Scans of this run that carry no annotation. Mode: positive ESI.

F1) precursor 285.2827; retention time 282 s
93.072	16
118.062	4
226.216	48
228.116	15
231.077	14
240.235	88
241.233	17
242.241	22
243.141	10
246.032	17
246.746	3
273.063	10
285.285	100

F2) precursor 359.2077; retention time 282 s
173.135	8
174.135	7
226.211	18
253.153	9
267.121	8
287.279	7
293.204	6
297.258	7
298.253	6
340.197	8
341.241	9
342.206	8
352.733	8
357.166	26
357.206	100

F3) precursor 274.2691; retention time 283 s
105.063	89
107.069	76
145.061	44
145.077	63
171.087	100
173.133	56
184.083	75
229.205	43
230.116	88
234.956	56
243.916	15
255.135	67
255.212	54
256.264	82
260.243	13
264.771	17

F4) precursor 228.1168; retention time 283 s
135.031	4
165.162	10
209.153	7
212.237	15
228.119	100

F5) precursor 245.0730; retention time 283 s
76.042	100
102.089	65
186.218	50
191.177	57
198.222	57
199.229	72

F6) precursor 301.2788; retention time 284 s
91.059	17
109.104	20
123.108	21
131.930	12
147.074	9
155.112	17
193.129	9
197.102	22
201.168	22
202.017	13
202.869	19
206.180	5
213.156	15
214.128	14
225.138	10
240.193	11
240.229	100
241.268	13
243.132	16
255.211	15
255.886	8
258.713	6
260.171	22
265.249	10
283.204	16

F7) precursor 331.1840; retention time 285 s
79.053	27
139.112	18
149.057	28
177.140	27
185.134	20
186.139	25
187.071	40
204.111	17
219.108	22
225.125	34
227.145	35
231.115	21
239.184	27
243.036	14
243.179	23
244.173	17
255.167	23
257.190	55
259.089	20
265.140	23
267.169	36
284.078	7
285.186	75
286.183	23
287.164	22
287.207	19
288.301	6
290.247	30
295.229	18
304.203	16
305.220	27
309.900	15
313.182	58
314.174	19
329.207	20
331.188	100

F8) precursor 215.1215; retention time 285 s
105.054	100
123.066	13
135.116	24
143.106	19
197.157	21

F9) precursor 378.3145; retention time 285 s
132.100	28
167.086	4
186.220	20
189.037	17
197.044	14
207.122	11
210.130	17
213.136	20
227.991	18
241.194	14
248.102	16
270.235	19
285.989	8
286.276	100
287.278	15
316.797	11
333.176	14
339.157	7
359.654	20
361.211	30
376.337	60

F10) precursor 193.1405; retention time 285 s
82.067	30
83.072	20
84.084	100
93.068	55
119.047	33
138.126	90
185.239	9

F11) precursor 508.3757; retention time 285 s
89.063	70
103.074	57
133.085	100
136.086	81
146.093	91
193.104	78
204.116	52
228.126	59
237.066	44
239.135	47
254.216	68
265.141	44
272.998	32
285.109	48
290.166	60
294.197	52
303.198	52
328.665	60
346.204	41
359.210	40
409.125	88
411.129	31
435.254	43
450.095	61
462.341	52
464.220	45
465.365	63
468.240	43
476.321	51
487.148	51
491.029	33
494.344	49
500.829	50
504.206	76
505.244	52
506.350	75

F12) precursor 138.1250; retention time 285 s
81.942	100
93.069	71
110.806	15
111.667	11

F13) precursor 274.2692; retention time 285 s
95.088	2
141.050	3
146.041	2
187.122	2
199.145	3
199.984	2
201.076	2
212.238	22
213.237	2
215.103	2
217.157	4
232.091	2
248.238	2
255.035	3
256.265	2
274.273	100

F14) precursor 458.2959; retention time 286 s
89.060	82
147.098	82
178.114	64
183.011	72
183.164	12
206.059	62
206.139	60
213.040	81
217.102	56
218.098	12
228.114	62
256.125	47
260.146	69
278.161	68
313.198	34
341.235	49
342.208	94
345.212	25
348.124	71
356.076	79
389.225	51
395.305	60
397.274	38
412.338	51
416.179	62
423.329	72
449.782	74
450.300	100
456.326	70

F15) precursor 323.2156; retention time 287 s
95.084	3
99.080	4
145.103	3
147.080	2
159.129	3
161.131	5
173.132	58
174.136	6
185.132	6
187.149	2
217.157	2
217.195	2
219.144	2
225.152	6
231.212	3
237.148	7
241.193	11
242.198	2
243.201	2
259.205	100
259.258	2
260.209	18
261.214	3
277.216	15
278.218	3
287.199	17
288.202	6
305.209	28
306.214	3

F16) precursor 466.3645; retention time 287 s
103.073	9
162.107	8
173.130	7
176.126	32
180.090	8
192.154	13
203.063	7
205.146	10
210.221	7
235.155	10
251.067	6
254.265	8
261.153	11
270.245	12
271.227	7
273.185	7
286.281	8
287.274	6
290.216	10
295.198	8
299.114	9
316.278	8
323.230	10
330.300	100
331.303	26
339.158	9
352.247	6
363.085	8
389.115	6
408.167	10
424.157	9
448.148	6
448.353	9
464.353	21
464.399	12
464.434	9

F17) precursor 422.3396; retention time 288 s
153.031	9
177.119	40
211.097	18
223.132	23
227.070	31
244.999	40
253.231	27
285.222	17
286.262	10
287.268	31
298.259	10
302.216	18
321.178	7
330.296	60
345.199	39
346.346	4
349.199	30
359.136	19
363.181	37
367.187	18
374.318	25
378.154	20
379.172	16
420.331	100
420.516	10

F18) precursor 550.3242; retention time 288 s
101.059	3
115.962	3
117.054	3
147.125	3
169.123	3
172.173	5
193.043	3
203.129	4
207.037	2
212.156	3
226.089	3
228.120	100
229.124	2
230.126	5
268.223	2
270.154	2
299.931	2
335.200	3
343.184	4
345.202	18
346.213	7
347.207	2
351.197	2
353.011	2
359.220	3
401.235	3
441.521	3
449.211	3
481.265	2
518.462	2
527.009	3
527.505	2
534.358	3
547.336	2
547.369	2
550.329	4

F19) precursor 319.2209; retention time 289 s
95.085	3
109.102	9
123.117	7
133.101	5
147.119	4
149.132	3
159.120	3
163.110	3
163.150	3
171.116	5
189.165	3
191.143	6
192.149	3
193.122	13
194.126	2
199.148	21
200.151	7
203.142	3
212.238	12
217.116	5
217.158	5
245.155	5
245.220	5
254.200	2
255.209	38
256.210	6
261.181	2
263.164	7
271.207	3
273.220	62
274.225	14
286.194	2
301.215	45
302.218	13
317.219	3
319.225	100

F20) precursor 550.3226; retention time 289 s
80.945	19
89.046	18
129.079	19
131.071	32
188.129	22
192.073	18
192.127	19
193.043	17
212.146	17
222.142	28
226.104	37
228.123	100
229.126	26
254.124	24
255.082	22
268.199	18
271.283	21
294.246	21
297.048	18
309.193	23
327.198	23
341.028	20
345.193	31
347.218	18
377.214	19
382.194	19
384.191	18
423.245	19
476.240	26
482.240	17
499.110	18
528.183	17
529.975	19
535.282	17
538.500	18
548.238	21

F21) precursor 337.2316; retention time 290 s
81.069	8
105.072	8
109.063	9
109.102	20
121.108	11
123.113	11
131.091	8
133.105	8
137.136	15
140.115	6
151.105	10
153.141	9
163.146	7
167.100	9
171.119	7
189.130	7
193.122	13
232.216	6
239.174	6
245.225	100
253.195	7
255.214	13
257.216	9
272.209	15
273.220	79
273.329	6
274.221	9
289.210	6
291.234	50
292.236	15
301.218	65
302.216	14
317.217	9
318.214	12
319.225	40
320.235	19

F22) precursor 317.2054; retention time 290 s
121.100	2
123.116	6
155.098	2
159.117	3
161.099	4
163.111	4
191.140	2
197.131	7
198.136	2
200.119	2
201.163	3
211.147	7
212.241	2
213.127	2
215.143	15
216.144	3
229.195	2
233.121	2
243.145	3
243.208	6
250.250	2
253.195	12
254.198	3
255.209	5
261.149	6
271.204	31
272.207	5
273.220	3
280.260	15
281.271	2
298.276	3
299.198	9
299.274	3
300.289	2
301.213	2
317.210	100

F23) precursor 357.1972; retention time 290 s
147.869	4
153.079	14
167.107	21
173.137	23
197.207	4
221.787	4
240.233	100
253.197	21
262.065	22
273.213	15
288.284	4
291.244	9
294.131	3
297.200	26
315.224	15
317.203	16
318.215	14
319.224	10
321.196	19
327.006	4
336.229	16
341.201	23
355.178	16
355.258	6

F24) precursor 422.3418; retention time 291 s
164.073	8
215.138	10
227.020	6
228.117	7
242.252	15
253.195	9
254.242	4
264.085	10
272.240	6
300.293	6
338.197	6
351.971	6
352.124	8
374.335	5
376.282	7
378.143	5
378.993	7
393.022	10
393.166	7
402.317	4
404.336	6
405.334	4
417.874	8
419.785	8
420.338	9
422.346	100

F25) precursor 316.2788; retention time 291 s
107.087	4
137.134	8
149.058	6
159.081	6
163.113	6
171.121	6
173.132	6
175.114	4
197.189	4
198.224	4
209.135	3
211.149	4
212.141	4
213.128	7
215.145	8
217.161	4
229.159	6
243.211	4
250.249	15
253.197	9
254.196	4
255.210	5
260.226	4
260.263	4
261.149	7
263.236	10
269.190	3
271.205	38
272.210	4
278.247	6
280.262	100
281.269	14
298.274	14
299.197	9
299.280	4
301.223	3

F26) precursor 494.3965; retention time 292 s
133.084	2
145.047	2
176.127	1
177.113	1
193.049	1
197.183	1
202.110	1
212.241	2
228.114	1
254.115	1
254.228	1
256.265	11
264.819	1
270.015	1
274.276	1
289.718	1
300.289	12
327.169	1
344.318	6
345.319	2
353.082	1
361.147	1
370.954	2
385.086	1
388.338	5
389.339	1
389.357	2
393.205	1
417.152	1
432.370	6
433.358	1
443.331	1
462.174	1
476.393	4
492.351	2
494.404	100

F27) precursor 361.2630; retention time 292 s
101.099	3
212.236	7
213.240	2
226.217	100
227.219	25
240.230	2
298.214	3
301.219	2
347.163	3
359.086	2
359.215	5

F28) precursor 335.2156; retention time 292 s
113.097	16
123.118	7
153.065	5
155.087	7
157.100	13
163.113	8
169.101	13
171.114	6
173.135	10
175.148	9
183.118	5
185.134	34
186.134	6
187.149	6
197.136	14
201.159	5
203.144	9
208.147	5
210.169	6
229.161	6
229.196	5
233.154	5
243.215	7
253.197	15
254.195	7
271.208	100
272.199	10
273.222	7
274.226	6
289.218	53
290.219	14
301.209	5
307.228	46
308.225	8
309.243	5
317.210	17

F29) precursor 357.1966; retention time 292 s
137.095	40
179.142	34
182.066	38
187.077	72
194.125	35
202.012	46
224.173	33
225.024	41
228.122	56
252.185	24
259.209	24
273.018	5
277.157	18
281.829	9
292.225	32
303.072	17
305.208	57
307.869	11
315.196	25
317.156	26
337.275	29
339.262	32
355.194	100
357.197	31

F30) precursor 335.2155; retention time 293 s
91.045	6
109.100	7
113.095	34
114.100	8
131.087	6
146.101	6
147.115	8
169.103	14
170.101	10
171.118	11
173.131	8
175.149	6
185.134	57
197.135	10
198.136	7
201.162	10
203.145	13
219.174	7
225.168	7
227.152	7
243.226	8
253.193	24
261.222	16
271.206	99
272.207	22
273.218	10
274.232	7
289.216	100
290.213	12
291.227	9
299.204	7
301.214	8
307.226	37
308.233	9
317.211	37
318.216	7

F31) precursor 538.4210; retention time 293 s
87.045	7
133.082	18
170.091	8
177.141	11
190.969	7
206.055	8
220.153	8
225.109	7
228.113	16
238.255	9
244.255	8
250.092	10
256.263	54
257.268	9
259.086	8
267.261	10
298.223	8
300.287	100
301.292	21
333.167	7
344.317	46
345.316	9
350.763	8
351.913	8
388.340	81
390.345	11
398.252	7
432.375	17
467.196	7
468.161	7
476.396	32
477.385	13
520.431	8
534.732	7
535.323	11
536.404	14

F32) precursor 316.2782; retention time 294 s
95.082	24
123.122	17
125.060	4
149.056	13
157.098	25
159.113	23
162.999	23
163.150	12
169.069	17
173.134	28
191.937	13
192.145	19
197.133	19
201.121	17
244.209	11
253.185	15
256.179	12
256.215	22
262.248	16
269.190	26
271.207	100
278.919	5
288.170	16
289.204	24
297.194	12
298.185	19
299.164	20
299.227	20
316.282	11

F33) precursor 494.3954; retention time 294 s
174.110	57
177.116	51
235.153	79
238.246	20
240.263	34
244.076	36
256.257	100
260.061	42
275.147	32
279.215	33
284.222	39
286.104	43
296.027	28
300.245	42
300.291	64
301.292	39
302.288	23
328.110	40
332.189	16
348.094	35
358.179	26
379.180	36
385.745	35
408.174	45
413.096	33
415.220	13
432.356	26
437.298	30
451.209	38
458.220	20
461.262	19
475.158	36
491.321	89
492.260	31
492.321	61
492.402	44

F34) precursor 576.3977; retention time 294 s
87.067	42
129.070	23
133.085	21
177.112	17
184.047	19
193.042	17
207.058	23
219.060	16
221.139	28
243.125	25
283.164	17
287.182	22
288.149	29
289.170	27
309.038	22
319.229	17
331.165	28
335.189	30
345.204	19
357.166	17
400.318	30
408.221	100
409.220	18
421.791	19
444.982	19
446.238	24
461.104	17
463.261	18
467.217	17
470.301	17
488.353	26
490.213	23
531.365	22
559.298	19
573.367	17
574.395	29

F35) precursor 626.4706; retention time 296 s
89.057	12
131.069	10
133.088	23
145.082	8
149.008	7
162.032	11
169.106	10
177.111	24
182.077	11
188.100	12
191.129	8
205.144	9
206.054	18
220.149	20
238.221	7
238.249	15
275.001	7
278.193	12
291.110	7
294.239	14
308.202	17
331.211	7
387.000	7
387.143	7
388.341	100
389.342	21
432.367	70
433.375	18
434.375	8
459.209	7
476.392	68
477.411	15
478.401	7
595.360	7
617.421	7
623.032	13

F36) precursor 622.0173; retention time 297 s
89.060	23
133.086	29
166.070	34
189.105	28
193.051	24
207.951	25
221.133	28
226.963	33
270.930	23
287.950	42
288.072	25
291.931	26
295.152	26
325.125	36
327.187	23
331.959	41
342.692	31
375.192	24
391.974	41
393.964	23
408.237	24
415.959	26
419.217	34
443.333	23
446.333	23
451.235	40
452.250	52
455.989	27
467.705	24
476.024	23
477.979	23
478.973	24
540.000	100
564.446	24
609.998	25
619.396	43

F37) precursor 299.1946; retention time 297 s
91.057	12
93.066	11
109.103	24
121.106	8
123.113	7
132.053	11
145.102	100
147.114	9
157.095	10
159.117	21
163.053	10
169.096	11
171.114	19
183.109	7
191.091	8
195.119	8
197.132	9
199.143	6
201.154	5
211.148	13
213.165	21
214.113	9
215.177	5
229.098	6
237.934	5
238.164	5
239.142	7
253.170	10
253.201	21
255.214	6
259.170	15
260.062	7
263.169	9
283.180	14
284.181	11
297.181	15

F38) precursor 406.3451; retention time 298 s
89.060	18
185.176	20
187.143	10
193.147	25
212.237	100
213.254	17
233.072	22
233.119	16
241.174	20
254.219	26
256.264	26
305.173	16
339.027	12
367.140	14
378.139	4
389.288	15
394.278	13
398.216	13
404.175	16
404.260	11
404.309	15

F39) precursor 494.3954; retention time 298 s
89.066	5
102.060	7
103.041	5
133.087	6
183.116	6
205.143	6
206.027	6
207.096	5
212.158	7
212.237	100
213.107	8
213.244	5
220.956	4
256.272	3
257.272	4
281.249	5
306.212	4
330.204	4
335.136	6
341.051	3
341.211	3
350.980	4
355.258	3
405.224	6
406.355	4
435.723	4
437.180	4
437.214	9
445.282	4
446.743	4
452.129	3
459.324	3
480.359	4
488.331	6

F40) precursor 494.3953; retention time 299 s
103.073	9
120.108	11
211.096	17
212.237	100
213.241	26
219.159	10
229.063	14
229.110	9
241.187	9
245.172	13
254.235	10
255.100	16
256.258	10
261.930	9
268.100	6
276.097	17
308.301	14
333.918	6
334.208	18
357.193	7
368.241	11
376.203	8
395.323	6
398.823	8
413.041	12
416.178	7
417.198	9
449.111	11
460.956	10
477.209	8
477.285	15
483.473	8
487.315	13
487.995	9

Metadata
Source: Homo sapiens
Instrument: maXis
Preparation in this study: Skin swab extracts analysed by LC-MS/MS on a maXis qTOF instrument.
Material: skin swab extract
Project: skin swabs
Repository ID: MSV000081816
